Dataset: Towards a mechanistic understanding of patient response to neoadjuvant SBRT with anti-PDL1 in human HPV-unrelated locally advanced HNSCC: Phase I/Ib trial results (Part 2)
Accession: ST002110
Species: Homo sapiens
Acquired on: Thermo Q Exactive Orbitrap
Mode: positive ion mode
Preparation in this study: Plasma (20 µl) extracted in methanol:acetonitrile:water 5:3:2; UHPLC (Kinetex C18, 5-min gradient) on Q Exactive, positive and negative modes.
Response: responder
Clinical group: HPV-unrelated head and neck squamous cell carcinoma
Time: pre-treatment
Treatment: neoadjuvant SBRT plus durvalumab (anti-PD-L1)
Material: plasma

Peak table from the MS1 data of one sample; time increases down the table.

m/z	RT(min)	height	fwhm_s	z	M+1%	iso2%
410.855	3.74	5.6e3	2	-	-	-
222.868	3.74	5.5e3	3	-	-	-
123.092	3.74	5.4e3	6	-	-	-
344.865	3.74	5.4e3	2	-	-	-
139.123	3.74	5.4e3	2	-	-	-
132.987	3.74	5.3e3	4	-	-	-
142.900	3.74	5.3e3	3	-	-	-
200.949	3.74	5.1e3	2	-	-	-
281.842	3.74	4.2e3	2	-	-	-
283.839	3.74	4.1e3	3	-	-	-
154.880	3.74	4.1e3	3	-	-	-
908.509	3.74	4.0e3	4	-	-	-
115.087	3.74	3.5e3	3	-	-	-
115.123	3.74	3.5e3	3	-	-	-
322.811	3.74	3.4e3	2	-	-	-
210.888	3.74	3.3e3	3	-	-	-
214.836	3.74	3.2e3	2	-	-	-
78.031	3.74	2.9e3	5	-	-	-
342.772	3.74	2.2e3	2	-	-	-
90.977	3.74	4.3e5	3	-	-	-
226.951	3.74	2.4e5	2	-	-	-
158.964	3.74	2.1e5	3	-	-	-
216.922	3.74	1.6e5	3	-	-	-
153.139	3.74	1.3e5	2	1	10	-
107.967	3.74	7.7e4	3	-	-	-
150.128	3.74	7.4e4	2	1	11	-
162.907	3.74	5.5e4	3	-	-	-
218.919	3.74	5.0e4	2	-	-	-
148.935	3.74	4.6e4	3	-	-	-
147.977	3.74	4.5e4	3	-	-	-
122.096	3.74	4.3e4	2	-	-	-
96.922	3.74	4.1e4	3	-	-	-
206.894	3.74	3.8e4	3	-	-	-
86.096	3.74	3.2e4	4	-	-	-
184.889	3.74	3.2e4	2	-	-	-
121.966	3.74	3.0e4	3	-	-	-
208.891	3.74	2.8e4	3	-	-	-
294.938	3.74	2.6e4	2	-	-	-
136.112	3.74	2.4e4	3	-	-	-
231.928	3.74	2.2e4	4	-	-	-
88.076	3.74	2.0e4	21	-	-	-
243.941	3.74	2.0e4	3	-	-	-
316.848	3.74	1.7e4	2	-	-	-
199.990	3.74	1.6e4	3	-	-	-
274.881	3.74	1.6e4	2	-	-	-
362.926	3.74	1.5e4	2	-	-	-
352.897	3.74	1.4e4	2	-	-	-
194.117	3.74	1.3e4	4	-	-	-
242.847	3.74	1.2e4	2	-	-	-
230.894	3.74	1.1e4	2	-	-	-
252.876	3.74	1.0e4	2	-	-	-
233.913	3.74	9.9e3	2	-	-	-
160.996	3.74	9.7e3	3	-	-	-
110.071	3.74	9.5e3	4	-	-	-
342.868	3.74	9.4e3	2	-	-	-
258.889	3.74	9.2e3	2	-	-	-
262.180	3.74	8.9e3	3	-	-	-
137.096	3.74	8.8e3	1	-	-	-
171.943	3.74	8.3e3	3	-	-	-
116.082	3.74	8.2e3	2	-	-	-
430.913	3.74	8.1e3	2	-	-	-
234.894	3.74	7.8e3	2	-	-	-
165.113	3.74	7.5e3	3	-	-	-
141.102	3.74	7.2e3	2	-	-	-
135.003	3.74	7.2e3	3	-	-	-
420.884	3.74	6.5e3	1	-	-	-
90.091	3.74	6.1e3	3	-	-	-
354.894	3.74	5.8e3	3	-	-	-
264.852	3.74	5.8e3	3	-	-	-
280.821	3.74	5.8e3	3	-	-	-
225.881	3.74	5.5e3	3	-	-	-
334.837	3.74	5.3e3	2	-	-	-
138.102	3.74	5.3e3	3	-	-	-
311.126	3.74	5.1e3	2	-	-	-
318.845	3.74	5.0e3	2	-	-	-
106.039	3.74	5.0e3	5	-	-	-
332.840	3.74	5.0e3	2	-	-	-
222.862	3.74	4.9e3	3	-	-	-
244.844	3.74	4.8e3	3	-	-	-
164.143	3.74	4.7e3	4	-	-	-
333.837	3.74	4.6e3	2	-	-	-
127.086	3.74	4.5e3	5	-	-	-
141.139	3.74	4.4e3	3	-	-	-
129.102	3.74	4.0e3	2	-	-	-
160.912	3.74	4.0e3	2	-	-	-
305.843	3.74	4.0e3	2	-	-	-
224.865	3.74	3.9e3	2	-	-	-
222.052	3.74	3.2e3	4	-	-	-
453.333	3.74	3.1e3	3	-	-	-
143.155	3.74	3.1e3	4	-	-	-
178.123	3.74	2.9e3	4	-	-	-
69.045	3.75	1.6e5	3	-	-	-
132.003	3.75	1.1e5	3	-	-	-
230.248	3.75	9.3e4	2	1	12	-
304.299	3.75	8.4e4	2	-	-	-
203.933	3.75	5.7e4	3	-	-	-
148.993	3.75	4.0e4	4	-	-	-
173.201	3.75	3.8e4	2	-	-	-
242.925	3.75	3.1e4	2	-	-	-
194.154	3.75	2.4e4	2	-	-	-
232.896	3.75	2.3e4	2	-	-	-
174.938	3.75	1.6e4	2	-	-	-
214.253	3.75	1.4e4	2	-	-	-
184.170	3.75	1.4e4	1	-	-	-
176.143	3.75	1.3e4	3	-	-	-
128.143	3.75	1.1e4	2	-	-	-
850.553	3.75	8.6e3	2	-	-	-
189.962	3.75	6.6e3	2	-	-	-
70.065	3.75	6.5e3	3	-	-	-
204.933	3.75	6.4e3	2	-	-	-
301.900	3.75	6.3e3	2	-	-	-
142.123	3.75	6.2e3	1	-	-	-
113.107	3.75	5.9e3	2	-	-	-
135.067	3.75	5.7e3	1	-	-	-
247.884	3.75	5.5e3	2	-	-	-
258.980	3.75	5.4e3	4	-	-	-
298.882	3.75	5.3e3	2	-	-	-
225.915	3.75	4.9e3	2	-	-	-
190.020	3.75	4.7e3	2	-	-	-
753.588	3.75	4.0e3	4	-	-	-
291.871	3.75	4.0e3	2	-	-	-
100.112	3.76	1.1e5	2	-	-	-
542.321	3.76	9.2e4	10	1	30	-
782.566	3.76	8.0e4	7	1	41	-
808.582	3.76	6.4e4	7	1	41	-
140.068	3.76	6.0e4	1	-	-	-
832.582	3.76	4.1e4	7	1	52	-
780.551	3.76	3.6e4	7	1	58	-
332.331	3.76	3.0e4	1	-	-	-
806.567	3.76	2.9e4	7	-	-	-
258.279	3.76	2.4e4	1	-	-	-
284.331	3.76	2.2e4	6	-	-	-
277.910	3.76	2.0e4	1	-	-	-
568.337	3.76	1.8e4	3	-	-	-
504.305	3.76	1.3e4	2	-	-	-
725.556	3.76	1.2e4	7	-	-	-
835.603	3.76	8.6e3	2	-	-	-
836.612	3.76	7.4e3	1	-	-	-
153.033	3.77	4.1e4	2	-	-	-
223.014	3.78	1.8e5	4	-	-	-
130.035	3.78	1.7e5	8	-	-	-
335.912	3.78	1.1e5	1	-	-	-
329.918	3.78	7.9e4	2	-	-	-
327.918	3.78	7.8e4	1	-	-	-
204.020	3.79	4.1e5	3	-	-	-
354.931	3.79	2.9e5	8	-	-	-
338.907	3.79	2.3e5	4	-	-	-
123.049	3.79	2.1e5	4	-	-	-
219.033	3.79	1.3e5	2	-	-	-
758.569	3.80	4.8e5	3	1	51	-
133.993	3.80	4.4e5	4	-	-	-
289.630	3.80	4.4e5	3	-	-	-
99.013	3.80	4.2e5	1	-	-	-
336.909	3.80	4.1e5	3	-	-	-
137.998	3.80	3.9e5	4	-	-	-
95.044	3.80	3.7e5	4	-	-	-
810.600	3.80	3.7e5	4	1	51	-
546.354	3.80	3.4e5	3	1	33	-
703.574	3.80	3.4e5	3	1	50	-
482.323	3.80	3.1e5	4	-	-	-
420.763	3.80	2.9e5	3	-	-	-
180.044	3.80	2.7e5	4	-	-	-
784.585	3.80	2.5e5	5	1	71	-
204.011	3.80	2.3e5	5	-	-	-
330.877	3.80	2.3e5	4	-	-	-
340.905	3.80	2.2e5	4	-	-	-
399.763	3.80	2.2e5	4	-	-	-
104.955	3.80	2.0e5	3	-	-	-
279.646	3.80	1.8e5	2	-	-	-
225.986	3.80	1.8e5	4	-	-	-
186.000	3.80	1.7e5	3	-	-	-
343.924	3.80	1.6e5	5	-	-	-
130.958	3.80	1.6e5	4	-	-	-
125.956	3.80	1.6e5	4	-	-	-
494.323	3.80	1.4e5	2	-	-	-
122.964	3.80	1.4e5	8	-	-	-
480.308	3.80	1.3e5	3	-	-	-
187.997	3.80	1.2e5	2	-	-	-
332.875	3.80	1.1e5	3	-	-	-
813.683	3.80	1.1e5	1	-	-	-
331.675	3.80	3.9e5	3	-	-	-
311.162	3.80	3.6e5	3	-	-	-
94.545	3.80	3.5e5	4	-	-	-
95.003	3.80	3.3e5	3	-	-	-
103.011	3.80	2.9e5	4	-	-	-
221.994	3.80	2.8e5	5	-	-	-
104.030	3.80	2.5e5	3	-	-	-
291.630	3.80	2.4e5	2	-	-	-
341.923	3.80	2.4e5	4	-	-	-
123.532	3.80	2.4e5	4	-	-	-
288.160	3.80	2.3e5	3	-	-	-
380.255	3.80	2.3e5	4	-	-	-
432.763	3.80	2.3e5	2	-	-	-
186.943	3.80	2.2e5	4	-	-	-
328.878	3.80	2.2e5	3	-	-	-
150.987	3.80	2.1e5	2	-	-	-
344.921	3.80	2.0e5	4	-	-	-
419.755	3.80	2.0e5	2	-	-	-
300.143	3.80	2.0e5	3	-	-	-
129.524	3.80	1.9e5	10	-	-	-
